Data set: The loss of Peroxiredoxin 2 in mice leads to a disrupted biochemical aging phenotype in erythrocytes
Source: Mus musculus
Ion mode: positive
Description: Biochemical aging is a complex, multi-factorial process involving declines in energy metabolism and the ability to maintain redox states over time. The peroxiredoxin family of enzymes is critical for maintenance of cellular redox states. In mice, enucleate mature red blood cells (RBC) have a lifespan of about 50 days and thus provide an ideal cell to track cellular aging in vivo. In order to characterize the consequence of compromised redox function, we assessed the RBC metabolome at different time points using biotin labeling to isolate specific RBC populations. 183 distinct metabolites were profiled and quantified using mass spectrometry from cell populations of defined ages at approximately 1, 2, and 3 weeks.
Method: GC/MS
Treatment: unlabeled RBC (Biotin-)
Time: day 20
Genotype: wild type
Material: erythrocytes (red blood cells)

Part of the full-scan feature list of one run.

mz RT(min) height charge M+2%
206.7 8.14 2.8e5 - -
208.3 8.14 1.4e5 - -
258.1 8.14 2.3e5 - -
58.0 8.14 1.1e5 - -
145.2 8.14 8.1e4 - -
148.1 8.15 1.5e5 - -
59.1 8.15 1.4e5 - -
121.4 8.15 1.2e5 - -
229.3 8.15 8.3e4 - -
259.2 8.15 8.0e4 - -
153.5 8.15 6.7e4 - -
133.0 8.15 1.8e5 1 21
154.2 8.15 1.5e5 - -
70.2 8.15 9.8e4 - -
66.1 8.15 9.3e4 - -
84.1 8.15 6.7e4 - -
72.0 8.16 1.9e5 - -
140.0 8.17 8.3e4 - -
96.1 8.17 7.5e4 - -
139.7 8.17 7.9e4 - -
149.2 8.19 8.4e4 - -
78.1 8.20 7.9e4 - -
130.9 8.22 7.6e4 - -
72.5 8.22 1.5e5 - -
314.2 8.22 1.5e5 1 14
84.2 8.23 8.0e4 - -
72.1 8.27 9.0e4 - -
205.2 8.27 6.5e4 - -
146.4 8.28 1.0e5 - -
221.1 8.29 1.4e5 - -
263.4 8.30 1.7e5 - -
72.5 8.30 1.1e5 - -
264.3 8.30 6.3e4 - -
205.9 8.31 7.6e4 - -
120.1 8.33 6.9e4 - -
133.1 8.34 8.5e4 - -
206.3 8.36 1.0e5 - -
209.2 8.37 9.9e4 - -
145.1 8.38 6.8e4 - -
100.0 8.39 1.2e5 - -
74.6 8.39 1.1e5 - -
314.1 8.39 8.2e4 - -
72.0 8.39 7.7e4 - -
143.1 8.39 1.3e5 - -
329.2 8.39 8.5e4 - -
208.1 8.39 1.4e5 - -
72.4 8.40 9.1e4 - -
191.1 8.41 1.0e5 - -
192.3 8.44 6.6e4 - -
148.1 8.45 9.7e4 - -
260.2 8.48 1.8e5 - -
146.1 8.48 7.7e4 - -
95.9 8.49 6.8e4 - -
206.6 8.50 2.1e5 - -
128.9 8.50 7.7e4 - -
74.1 8.51 7.9e4 - -
214.3 8.51 7.0e4 - -
115.2 8.52 6.4e4 - -
315.3 8.52 6.3e4 - -
299.2 8.52 1.3e5 - -
145.8 8.52 7.8e4 - -
102.1 8.52 7.2e4 - -
193.1 8.52 6.2e4 - -
116.2 8.53 7.4e4 - -
71.7 8.53 7.4e4 - -
148.3 8.53 7.4e4 - -
209.2 8.53 8.2e4 - -
146.2 8.54 6.6e4 - -
133.1 8.55 7.0e4 - -
76.2 8.56 7.3e4 - -
146.6 8.57 1.9e5 - -
58.2 8.57 1.1e5 - -
84.2 8.58 7.7e4 - -
149.2 8.58 7.2e4 - -
83.9 8.58 6.7e4 - -
206.4 8.64 8.7e4 - -
96.1 8.66 9.2e4 - -
76.0 8.66 6.9e4 - -
191.2 8.66 7.3e4 - -
369.1 8.66 1.1e5 - -
74.1 8.66 7.0e4 - -
299.2 8.67 1.6e5 - -
132.7 8.67 8.5e4 - -
68.4 8.67 6.8e4 - -
211.1 8.69 1.7e5 1 -
59.0 8.69 6.5e4 - -
206.6 8.70 2.1e5 - -
209.1 8.70 1.1e5 - -
149.1 8.71 9.1e4 - -
69.1 8.71 7.4e4 - -
77.0 8.72 1.4e5 - -
205.6 8.73 6.8e4 - -
283.3 8.73 6.5e4 - -
191.1 8.74 9.2e4 - -
72.4 8.76 1.2e5 - -
281.2 8.76 9.2e4 - -
355.1 8.76 7.5e4 - -
96.2 8.76 8.0e4 - -
299.2 8.79 6.4e4 - -
208.2 8.79 1.1e5 - -
146.2 8.79 8.0e4 - -
216.2 8.79 1.8e5 - -
244.2 8.79 1.3e5 - -
243.3 8.79 1.0e5 - -
204.2 8.79 8.2e4 - -
219.2 8.79 7.8e4 - -
348.2 8.79 7.5e4 - -
101.2 8.79 6.2e4 - -
102.0 8.80 2.2e5 - -
115.1 8.80 1.5e5 - -
130.2 8.80 1.2e5 - -
99.8 8.80 1.1e5 - -
69.0 8.80 1.1e5 - -
117.2 8.80 8.5e4 - -
95.7 8.80 7.3e4 - -
76.2 8.80 7.5e4 - -
131.1 8.80 7.2e4 - -
145.6 8.81 6.7e4 - -
355.3 8.81 6.5e4 - -
129.1 8.82 2.7e5 - -
100.1 8.82 2.4e5 - -
72.0 8.82 2.2e5 - -
245.3 8.82 2.0e5 - -
348.2 8.82 1.6e5 1 -
218.2 8.82 1.3e5 - -
127.3 8.82 1.3e5 - -
274.2 8.82 1.1e5 - -
158.2 8.82 1.1e5 1 30
157.2 8.82 9.0e4 - -
114.2 8.82 8.9e4 - -
242.5 8.82 6.9e4 - -
113.2 8.82 6.6e4 - -
84.0 8.83 2.3e5 - -
56.2 8.83 2.0e5 - -
133.1 8.83 1.8e5 - -
59.1 8.83 1.5e5 - -
132.1 8.83 1.3e5 - -
146.1 8.83 1.2e5 - -
58.1 8.83 8.2e4 - -
258.0 8.83 8.2e4 - -
320.2 8.83 7.9e4 1 -
140.1 8.83 7.5e4 - -
85.8 8.83 7.3e4 - -
203.1 8.83 7.3e4 - -
219.3 8.83 6.6e4 - -
202.3 8.83 6.5e4 - -
204.4 8.83 1.0e5 - -
221.2 8.83 9.4e4 1 -
244.4 8.83 9.1e4 - -
66.0 8.83 7.2e4 - -
145.0 8.83 6.9e4 - -
96.1 8.84 7.9e4 - -
209.1 8.85 9.4e4 1 -
131.0 8.86 1.3e5 - -
257.3 8.86 9.5e4 - -
96.4 8.86 7.4e4 - -
218.1 8.87 6.8e4 - -
188.2 8.88 1.2e5 - -
216.2 8.88 8.2e4 - -
206.7 8.89 1.6e5 - -
72.3 8.89 1.0e5 - -
221.2 8.90 7.7e4 - -
192.2 8.90 7.4e4 - -
281.2 8.90 1.2e5 - -
354.8 8.91 7.0e4 - -
355.3 8.91 6.5e4 1 -
191.1 8.93 8.8e4 - -
131.0 8.98 7.3e4 - -
146.0 8.98 6.3e4 - -
76.1 8.98 8.9e4 - -
72.1 8.99 6.7e4 - -
211.0 9.01 6.4e4 - -
72.5 9.02 7.9e4 - -
146.7 9.03 1.3e5 - -
96.1 9.04 8.4e4 - -
72.2 9.08 1.0e5 - -
450.2 9.08 8.4e4 - -
281.2 9.08 7.7e4 - -
96.1 9.08 7.4e4 - -
133.1 9.08 7.1e4 - -
74.1 9.09 8.1e4 - -
149.2 9.09 7.0e4 - -
192.8 9.09 6.9e4 - -
299.2 9.09 1.3e5 1 -
206.3 9.09 9.5e4 - -
191.1 9.09 7.8e4 - -
68.7 9.09 7.3e4 - -
146.5 9.12 8.6e4 - -
281.2 9.12 9.1e4 - -
146.0 9.15 6.9e4 - -
120.1 9.16 6.5e4 - -
116.2 9.16 9.6e4 - -
282.3 9.17 6.4e4 - -
208.2 9.18 1.0e5 - -
146.1 9.20 6.4e4 - -
281.2 9.21 7.7e4 - -
66.1 9.23 6.5e4 - -
133.0 9.23 9.2e4 - -
191.1 9.23 7.1e4 - -
205.0 9.24 7.3e4 - -
102.9 9.25 7.2e4 - -
72.2 9.25 8.4e4 - -
206.4 9.27 1.1e5 - -
95.7 9.29 6.2e4 - -
89.7 9.29 1.8e5 - -
56.2 9.29 1.4e5 - -
217.0 9.29 6.9e4 - -
54.6 9.29 6.6e4 - -
105.1 9.30 3.1e5 - -
133.1 9.30 2.6e5 - -
57.1 9.30 2.4e5 1 -
77.1 9.30 2.2e5 - -
89.3 9.30 2.1e5 - -
65.0 9.30 1.7e5 - -
71.1 9.30 1.7e5 - -
103.1 9.30 1.4e5 - -
104.1 9.30 1.4e5 - -
217.6 9.30 1.3e5 - -
79.1 9.30 1.2e5 - -
69.1 9.30 1.2e5 - -
117.1 9.30 1.2e5 - -
134.1 9.30 8.2e4 - -
51.2 9.30 7.0e4 - -
78.1 9.30 2.5e5 - -
90.2 9.30 2.3e5 - -
55.2 9.30 1.6e5 - -
106.1 9.30 9.6e4 - -
85.2 9.30 8.2e4 - -
115.1 9.30 7.0e4 - -
70.2 9.30 6.8e4 - -
72.2 9.31 6.4e4 - -
146.4 9.32 6.7e4 - -
209.1 9.33 1.0e5 - -
148.2 9.34 9.5e4 - -
219.3 9.35 1.1e5 - -
115.0 9.35 1.0e5 - -
281.3 9.35 9.4e4 - -
203.4 9.35 8.0e4 - -
166.2 9.35 7.4e4 - -
177.1 9.35 7.4e4 - -
130.1 9.35 6.3e4 - -
165.1 9.35 2.4e5 - -
145.2 9.35 2.0e5 - -
105.2 9.35 1.6e5 - -
189.2 9.35 1.5e5 - -
91.1 9.35 1.2e5 - -
143.2 9.35 1.1e5 - -
71.3 9.35 1.0e5 - -
163.0 9.35 9.9e4 - -
290.1 9.35 9.5e4 - -
179.2 9.35 9.5e4 1 -
129.0 9.35 9.1e4 - -
193.2 9.35 8.8e4 - -
117.0 9.35 8.7e4 - -
146.3 9.35 8.3e4 - -
187.3 9.35 8.0e4 - -
101.1 9.35 7.9e4 - -
119.0 9.35 7.8e4 - -
79.1 9.35 6.6e4 - -
70.8 9.35 6.3e4 - -
276.1 9.35 2.2e5 - -
261.2 9.35 2.0e5 - -
55.2 9.35 1.8e5 - -
203.1 9.35 1.6e5 - -
128.2 9.35 1.4e5 - -
205.1 9.35 1.2e5 - -
204.2 9.35 1.1e5 - -
161.1 9.35 1.1e5 - -
191.0 9.35 1.0e5 - -
131.2 9.35 1.0e5 - -
149.1 9.35 9.8e4 1 30
262.2 9.35 8.6e4 - -
190.2 9.35 7.9e4 - -
141.1 9.35 7.6e4 - -
129.3 9.35 7.5e4 - -
116.2 9.35 7.2e4 - -
127.0 9.35 7.1e4 - -
175.3 9.35 6.2e4 - -
206.4 9.36 1.4e5 - -
275.0 9.36 9.4e4 - -
209.1 9.36 1.2e5 - -
280.6 9.37 8.4e4 - -
96.4 9.37 6.8e4 - -
149.1 9.40 7.2e4 - -
72.1 9.41 1.3e5 - -
115.1 9.41 8.3e4 - -
74.1 9.42 2.1e5 - -
230.2 9.42 1.6e5 1 23
155.1 9.42 1.3e5 - -
218.2 9.42 1.2e5 - -
191.2 9.42 1.1e5 - -
129.0 9.42 9.4e4 - -
146.1 9.42 8.7e4 - -
362.2 9.42 7.7e4 1 -
154.5 9.42 7.5e4 - -
88.1 9.42 6.5e4 - -
102.0 9.42 2.4e5 - -
128.1 9.42 2.0e5 - -
100.1 9.42 1.3e5 - -
59.1 9.42 1.2e5 - -
96.0 9.42 8.2e4 - -
130.2 9.42 8.2e4 - -
114.1 9.42 6.7e4 - -
229.8 9.42 1.0e5 - -
133.1 9.43 9.4e4 - -
155.5 9.43 7.3e4 - -
281.2 9.43 1.2e5 - -
69.1 9.44 8.1e4 - -
146.5 9.46 1.0e5 - -
149.2 9.46 7.9e4 - -
217.2 9.46 2.3e5 - -
128.1 9.46 1.4e5 - -
55.1 9.46 1.3e5 - -
100.1 9.46 8.4e4 - -
206.4 9.47 8.3e4 - -
218.2 9.47 7.9e4 - -
299.3 9.47 6.5e4 - -
96.1 9.48 7.0e4 - -
66.1 9.50 6.7e4 - -
299.3 9.51 7.4e4 - -
280.8 9.54 6.3e4 - -
304.3 9.55 6.5e4 - -
71.0 9.56 6.7e4 - -
191.1 9.56 6.6e4 - -
146.0 9.56 2.8e5 - -
131.1 9.56 2.3e5 - -
189.2 9.56 1.9e5 - -
218.2 9.56 1.8e5 - -
127.1 9.56 1.6e5 - -
344.2 9.56 1.5e5 - -
217.2 9.56 1.5e5 - -
214.2 9.56 1.5e5 - -
129.2 9.56 1.5e5 - -
113.0 9.56 1.3e5 - -
230.1 9.56 1.3e5 1 -
190.2 9.56 1.1e5 - -
132.1 9.56 1.0e5 - -
215.3 9.56 9.9e4 - -
115.2 9.56 8.8e4 - -
140.1 9.56 8.5e4 - -
224.1 9.56 8.4e4 - -
345.2 9.56 8.0e4 - -
210.2 9.56 7.1e4 - -
70.1 9.56 7.0e4 - -
330.3 9.56 6.5e4 1 -
133.0 9.57 2.4e5 1 -
301.2 9.57 2.2e5 1 -
100.0 9.57 2.0e5 - -
139.2 9.57 1.7e5 - -
200.1 9.57 1.6e5 - -
59.1 9.57 1.4e5 - -
224.9 9.57 1.3e5 - -
316.2 9.57 1.2e5 - -
329.2 9.57 1.1e5 - -
114.1 9.57 1.0e5 - -
101.0 9.57 8.8e4 - -
117.1 9.57 8.0e4 - -
116.2 9.57 7.6e4 - -
260.1 9.57 6.6e4 - -
154.2 9.57 1.2e5 - -
172.2 9.57 6.4e4 - -
98.1 9.59 8.1e4 - -
72.4 9.60 1.0e5 - -
147.3 9.60 2.4e5 - -
206.3 9.60 9.4e4 - -
192.2 9.60 6.2e4 - -
281.2 9.63 8.7e4 - -
131.2 9.63 6.9e4 - -
72.0 9.63 6.5e4 - -
280.8 9.66 6.6e4 - -
146.3 9.66 1.4e5 - -
69.1 9.67 6.6e4 - -
206.6 9.67 2.0e5 - -
199.0 9.71 6.6e4 - -
82.8 9.72 2.8e5 - -
60.2 9.72 1.7e5 - -
89.1 9.72 1.4e5 - -
127.4 9.72 1.4e5 - -
112.1 9.72 1.3e5 - -
113.1 9.72 9.8e4 - -
241.1 9.72 9.4e4 - -
226.5 9.72 8.7e4 - -
91.2 9.72 8.6e4 - -
110.2 9.72 8.5e4 - -
66.0 9.72 7.6e4 - -
215.2 9.72 7.5e4 - -
157.2 9.72 7.4e4 - -
88.1 9.72 6.9e4 - -
205.7 9.72 6.7e4 - -
269.0 9.72 3.0e5 - -
54.2 9.72 2.9e5 - -
187.2 9.72 2.8e5 - -
58.1 9.72 2.6e5 - -
159.0 9.72 2.6e5 1 12
105.1 9.72 2.6e5 - -
85.1 9.72 2.5e5 - -
84.2 9.72 2.3e5 - -
267.8 9.72 2.3e5 - -
286.3 9.72 2.3e5 - -
96.2 9.72 2.1e5 - -
